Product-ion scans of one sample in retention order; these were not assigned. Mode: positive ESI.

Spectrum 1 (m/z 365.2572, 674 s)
98.061 15
140.070 44
152.072 57
163.115 15
177.091 16
178.088 48
180.103 18
193.155 18
194.121 20
207.104 21
207.138 14
207.178 13
208.143 16
219.138 13
225.154 18
226.233 16
227.223 14
248.004 12
249.076 12
264.155 15
264.232 13
268.223 41
289.262 19
304.028 17
304.224 61
305.237 29
307.175 14
308.256 24
309.122 13
317.292 19
322.240 100
323.235 18
329.249 15
345.287 13
346.349 12
348.269 13

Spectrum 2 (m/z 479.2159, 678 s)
113.084 10
123.110 9
141.015 20
147.085 13
159.028 7
161.093 12
163.111 12
173.097 8
179.169 7
209.099 8
223.059 8
225.041 30
226.051 10
249.171 8
263.125 100
263.260 8
287.245 9
295.170 10
299.064 21
300.066 17
302.218 7
310.123 62
336.236 9
349.851 7
370.291 7
381.229 7
385.233 25
386.245 9
387.205 8
388.192 10
432.199 13
432.238 16
433.223 15
434.198 15
435.385 8
477.268 13

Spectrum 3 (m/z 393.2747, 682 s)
109.103 21
121.061 22
121.102 28
130.999 31
135.113 23
138.054 24
147.089 22
165.130 32
177.137 36
178.080 21
182.896 19
185.010 19
190.126 20
199.025 28
203.131 35
211.099 20
227.049 23
229.954 32
237.113 21
237.179 22
250.171 21
272.159 31
277.215 23
279.120 29
294.240 27
295.085 30
333.202 29
347.170 23
349.205 19
375.248 27
375.312 19
391.179 41
391.290 100

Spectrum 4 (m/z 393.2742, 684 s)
111.079 32
111.116 23
123.038 22
128.074 26
133.067 29
136.035 22
149.024 76
153.088 23
161.093 21
168.984 30
195.116 21
195.132 24
203.156 24
226.062 25
260.160 22
291.227 28
298.273 22
302.013 23
305.192 24
319.112 20
332.204 22
348.225 42
352.410 22
354.301 25
374.263 28
377.272 22
391.280 100
391.357 34
393.271 49

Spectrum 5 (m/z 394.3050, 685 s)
109.108 17
124.079 15
125.112 15
131.073 20
149.025 32
165.132 18
171.043 19
177.125 18
183.086 23
185.009 17
205.172 17
209.082 17
227.178 20
235.135 15
236.164 21
236.230 16
250.135 16
260.057 15
276.985 18
278.219 17
289.139 19
291.181 16
293.152 16
309.214 15
313.202 16
319.216 19
327.235 19
330.273 17
336.223 15
346.251 16
348.232 26
360.017 15
374.267 25
375.233 16
392.309 100

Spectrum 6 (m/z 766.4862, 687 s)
118.086 9
121.068 15
131.077 14
133.087 77
165.092 21
177.114 23
191.109 14
193.119 11
209.115 9
211.137 14
219.141 10
239.150 9
247.206 47
248.209 13
253.140 12
264.129 10
265.110 10
266.165 11
273.218 16
291.228 100
292.237 20
308.041 9
317.244 12
319.136 9
321.235 9
327.197 14
335.262 18
353.220 11
392.277 11
394.317 8
406.288 12
447.166 9
503.217 10
734.332 9
749.525 25
750.498 10

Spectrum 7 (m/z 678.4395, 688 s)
102.093 10
107.050 19
121.069 10
133.085 41
143.072 10
147.078 8
149.101 19
163.113 10
165.089 22
175.113 10
177.115 23
191.106 13
209.117 35
211.135 9
217.105 10
235.134 27
239.138 9
247.204 100
248.209 19
253.141 8
255.153 9
273.223 21
283.175 9
289.222 9
291.230 70
292.233 13
300.091 9
327.194 9
329.202 8
335.257 21
353.212 13
359.271 8
380.276 9
591.271 8
661.453 50
662.443 17

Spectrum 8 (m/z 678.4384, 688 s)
97.068 8
111.072 7
121.064 28
131.075 11
133.086 36
134.086 9
135.081 8
147.082 20
163.074 8
165.089 13
177.109 15
193.122 11
209.118 10
211.131 16
221.139 19
223.092 10
247.206 99
248.211 9
265.162 10
273.222 17
289.257 7
291.232 100
292.232 23
293.243 9
294.243 8
317.246 7
319.237 8
335.225 7
335.263 28
336.264 9
377.175 7
535.320 9
589.197 9
661.444 26
662.454 18
676.540 8

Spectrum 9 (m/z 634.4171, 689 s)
127.150 8
131.049 6
133.088 49
139.112 7
147.080 22
149.094 8
163.108 23
165.090 26
177.112 63
209.116 15
209.192 7
221.131 11
232.077 7
245.191 19
247.207 100
248.217 13
250.185 6
251.131 8
291.175 9
291.229 91
292.234 21
317.226 7
317.252 6
335.257 17
337.220 6
341.201 8
353.167 7
354.125 6
362.685 6
447.254 7
491.278 13
491.322 6
589.234 6
617.424 27
618.429 14
619.428 10

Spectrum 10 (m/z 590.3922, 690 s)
109.102 11
121.064 54
133.085 25
134.090 12
147.078 19
149.094 17
165.090 41
177.113 28
193.120 11
209.118 29
222.145 9
245.190 11
247.204 100
248.154 9
273.217 13
291.230 84
292.233 16
293.215 12
295.154 9
309.330 9
310.307 35
317.247 11
319.228 17
320.288 9
321.231 9
327.341 10
335.257 13
403.243 9
447.258 15
448.277 12
529.178 9
571.511 10
573.405 34
574.398 14
587.542 21
588.552 25

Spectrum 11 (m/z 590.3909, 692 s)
109.099 8
117.094 8
119.022 8
121.064 21
133.085 57
135.079 10
147.078 11
163.111 20
164.121 8
165.096 26
175.097 8
177.114 9
195.097 8
205.131 9
209.115 12
210.117 12
247.204 100
248.209 21
275.239 10
289.247 8
291.233 88
292.230 32
293.245 9
310.317 14
316.182 10
320.229 8
322.300 9
327.341 14
335.260 11
433.334 9
447.266 13
573.396 22
587.425 10
587.550 34
588.527 12
588.569 10

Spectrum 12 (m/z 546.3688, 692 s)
121.066 28
123.087 12
123.109 8
132.978 7
133.087 33
135.081 9
143.075 9
147.078 32
148.086 12
149.095 21
165.089 33
174.125 8
177.118 12
180.109 7
182.081 8
191.103 8
209.120 8
210.124 9
235.058 8
247.205 88
248.215 29
271.155 10
273.220 15
291.232 100
292.236 21
319.239 7
359.207 9
403.228 17
472.316 7
499.247 10
503.236 7
505.265 12
529.365 11
529.402 12
530.369 13
543.237 9

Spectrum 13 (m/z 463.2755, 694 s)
153.129 16
171.065 18
186.085 19
194.025 16
194.042 24
196.042 17
199.101 19
209.017 18
210.132 17
211.194 16
221.113 18
223.060 33
223.128 17
223.149 18
225.044 45
227.022 60
228.022 17
229.021 34
242.277 17
266.991 16
268.107 17
276.191 21
277.233 21
280.156 27
281.058 20
299.060 100
300.054 29
317.220 16
326.206 16
337.161 44
377.197 23
391.220 18
394.326 17
403.308 16
460.344 19
461.351 19

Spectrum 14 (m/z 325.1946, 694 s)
111.124 60
112.076 42
121.058 46
122.090 46
125.095 62
125.132 52
133.097 44
153.082 44
154.051 61
155.023 47
176.082 41
180.150 49
183.062 66
185.071 49
195.086 54
199.099 70
203.193 71
207.945 41
209.981 46
224.043 49
225.163 55
228.110 49
240.194 46
251.028 55
259.228 44
277.102 54
278.140 44
279.124 47
305.274 41
323.197 100
323.240 57

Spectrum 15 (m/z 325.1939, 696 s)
100.075 98
107.027 100
107.090 69
136.048 53
157.103 66
163.154 66
178.080 54
185.151 67
195.091 60
206.177 68
216.084 60
224.132 82
256.163 72
265.139 62
267.095 54
276.223 53
279.168 58
282.160 65
302.245 71
305.140 61
310.161 56
310.214 65
323.156 57
323.217 76

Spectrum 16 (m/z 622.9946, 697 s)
289.942 8
291.937 6
292.919 5
309.951 7
311.953 4
331.953 19
333.950 8
351.954 10
353.955 6
373.964 6
391.975 5
393.972 26
395.964 5
413.976 17
415.972 15
455.988 16
457.979 5
475.994 11
477.989 34
478.992 5
540.005 100
541.006 12
558.016 31
602.019 5

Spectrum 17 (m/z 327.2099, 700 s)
96.085 7
100.073 8
114.096 8
139.075 6
144.070 9
151.100 8
153.072 7
160.083 9
163.106 7
165.124 7
172.039 10
174.072 7
180.102 11
181.115 10
189.118 7
207.200 7
223.061 7
225.200 7
227.185 7
236.203 7
237.108 6
238.254 8
240.115 7
265.213 8
266.141 7
266.236 8
270.278 7
286.009 7
314.771 7
325.213 100
325.376 7

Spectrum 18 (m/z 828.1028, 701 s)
109.101 41
135.086 42
167.116 41
173.133 39
175.093 50
175.112 38
177.083 39
177.106 43
193.084 36
202.075 50
235.109 49
273.105 39
281.132 59
304.105 39
323.181 46
330.182 57
341.362 39
355.148 46
363.181 37
389.152 41
401.261 47
429.170 39
434.185 72
470.232 46
475.286 52
524.116 46
531.484 100
554.012 72
555.017 43
569.367 47
679.467 38
724.376 42
783.380 37
825.173 53
825.340 48
826.063 46

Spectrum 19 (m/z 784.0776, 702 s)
97.023 27
97.054 26
116.076 24
135.080 26
152.055 26
155.118 26
156.003 32
161.081 25
169.081 77
170.090 52
182.050 24
184.100 24
187.056 24
209.079 24
214.116 39
221.112 26
229.103 57
229.183 30
237.083 28
246.103 41
276.133 34
280.231 34
286.159 100
326.132 30
343.221 26
378.257 24
390.187 23
390.303 23
425.251 32
428.234 33
428.278 26
492.011 26
553.995 41
555.010 47
555.996 41
782.489 27

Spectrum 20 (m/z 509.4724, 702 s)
103.125 3
109.101 5
133.085 5
137.070 36
137.136 4
144.081 4
155.081 22
156.086 4
165.161 3
171.085 3
210.118 4
211.086 4
216.076 4
220.169 4
222.112 3
243.250 4
251.143 4
253.265 19
254.247 94
255.250 26
256.266 4
269.076 4
271.277 13
281.295 33
282.281 100
283.280 13
287.167 3
299.309 12
311.109 3
327.201 9
347.231 7
404.989 3
419.342 4
507.283 4
507.337 8
507.380 16

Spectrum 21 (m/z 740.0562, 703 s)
102.071 12
125.019 11
125.057 46
134.088 12
138.087 17
141.052 18
155.065 19
156.070 11
160.057 14
170.092 20
177.100 10
185.077 16
199.036 13
202.086 16
235.128 25
237.105 10
237.136 13
242.136 100
243.141 17
257.158 13
327.144 11
335.183 12
335.221 11
341.144 12
345.002 11
346.048 11
359.172 12
367.168 11
387.252 11
399.200 15
415.275 13
417.295 12
429.401 16
440.234 11
639.433 15
737.493 11

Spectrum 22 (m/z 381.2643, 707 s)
114.089 11
125.021 11
126.095 19
132.078 10
133.081 13
137.089 9
164.108 11
167.073 16
176.042 12
177.086 10
199.079 10
205.080 13
206.082 10
211.113 10
225.160 20
226.255 11
234.108 23
236.124 29
244.093 9
251.043 36
263.134 10
264.188 13
267.142 11
279.168 23
280.175 10
285.148 11
291.167 100
292.169 16
292.303 11
294.128 11
297.135 13
336.229 95
337.237 11
348.286 18
359.194 10
378.309 10

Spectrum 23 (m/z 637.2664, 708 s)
128.109 2
147.117 15
173.182 2
203.077 3
207.107 2
226.105 2
227.053 2
239.048 6
295.099 3
331.179 2
337.023 41
337.104 2
338.023 5
339.032 2
339.173 2
340.186 4
377.257 2
393.085 56
393.301 3
394.088 6
395.093 2
413.057 3
449.160 2
469.115 14
471.116 2
498.302 2
525.180 45
526.131 2
526.177 14
527.176 2
581.124 2
581.243 100
582.249 38
583.239 7
584.262 2
635.139 3

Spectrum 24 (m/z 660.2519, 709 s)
120.077 55
125.062 42
125.097 43
174.088 48
178.114 46
198.087 43
212.009 38
225.106 51
251.124 43
267.125 59
276.050 41
281.147 39
307.128 40
315.270 46
317.165 43
323.120 100
323.183 50
324.137 44
330.239 37
333.228 43
337.237 40
381.152 39
393.309 54
395.121 39
413.258 38
430.102 46
439.218 42
443.024 37
450.155 45
458.266 41
527.168 44
588.576 48
592.365 42
657.326 52
657.391 55
657.443 45

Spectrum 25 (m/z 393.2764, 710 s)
109.054 14
114.094 9
125.061 14
133.026 9
139.108 10
141.090 9
149.022 100
152.164 14
163.145 11
168.067 8
179.182 10
185.144 9
191.066 8
233.202 8
270.972 12
277.142 8
305.140 14
319.342 11
323.143 8
333.192 8
333.266 11
334.271 10
335.296 10
345.294 8
350.257 8
351.053 11
351.189 12
390.310 9
391.283 28

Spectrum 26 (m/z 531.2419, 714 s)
111.114 22
119.090 32
129.068 17
137.059 29
137.094 17
157.130 16
163.067 18
184.065 17
188.064 22
195.090 17
196.067 36
221.115 25
238.150 17
255.165 18
268.132 18
284.223 23
306.250 19
330.245 22
336.226 21
354.243 16
356.231 19
359.223 20
364.235 16
369.221 20
400.305 17
408.337 19
413.349 64
414.355 35
415.349 19
417.293 100
431.356 16
483.220 20
497.310 33
511.371 17
528.405 16
529.326 25

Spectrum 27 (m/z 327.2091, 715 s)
107.084 38
109.103 63
114.960 48
140.106 39
144.076 33
149.136 28
165.070 28
167.061 44
168.056 43
184.044 36
185.072 35
207.067 33
217.144 43
245.232 36
251.135 38
268.077 30
268.145 31
281.281 28
282.163 57
298.098 34
308.331 36
325.155 46
325.210 100

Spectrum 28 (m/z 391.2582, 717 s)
97.066 38
107.083 38
109.073 43
113.059 54
119.918 58
123.092 41
129.069 42
133.085 45
147.117 31
149.018 100
149.135 81
150.032 42
167.058 38
185.140 39
197.190 46
213.147 33
224.066 37
225.151 44
227.041 37
234.164 43
237.150 35
273.134 36
279.052 48
291.236 40
300.067 33
302.209 42
318.134 35
348.134 32
356.350 41
357.245 41
368.270 36
373.316 42
389.266 70
389.297 83

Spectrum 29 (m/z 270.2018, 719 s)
95.060 4
98.060 3
99.042 4
112.076 4
122.096 5
123.047 4
126.095 14
127.120 3
135.065 5
138.098 4
140.107 22
141.114 4
145.104 4
146.087 3
148.091 4
154.098 3
159.115 4
167.115 13
168.080 4
168.101 40
169.086 14
176.034 4
179.115 4
185.090 4
189.119 8
191.144 3
198.116 5
199.152 4
207.150 16
224.202 4
225.159 100
226.149 18
226.161 18
230.142 5
230.192 3
251.128 4

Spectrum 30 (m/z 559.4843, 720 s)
169.056 14
191.135 17
209.025 12
223.066 78
224.066 41
225.059 42
226.043 25
227.040 47
281.043 17
283.036 24
284.037 16
285.013 14
286.012 39
287.013 44
288.007 22
299.021 12
299.063 22
300.067 42
301.059 77
302.061 30
303.013 19
305.010 11
331.265 12
355.074 15
356.071 37
357.071 100
358.064 35
361.055 11
362.024 22
371.103 14
414.391 12
441.388 74
442.379 31
456.204 14
556.445 16
557.440 13

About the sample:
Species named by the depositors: Colostethus panamansis
Instrument: maXis
Setting: ventral skin
Extract: ethyl acetate
Medium: R2A broth
Title: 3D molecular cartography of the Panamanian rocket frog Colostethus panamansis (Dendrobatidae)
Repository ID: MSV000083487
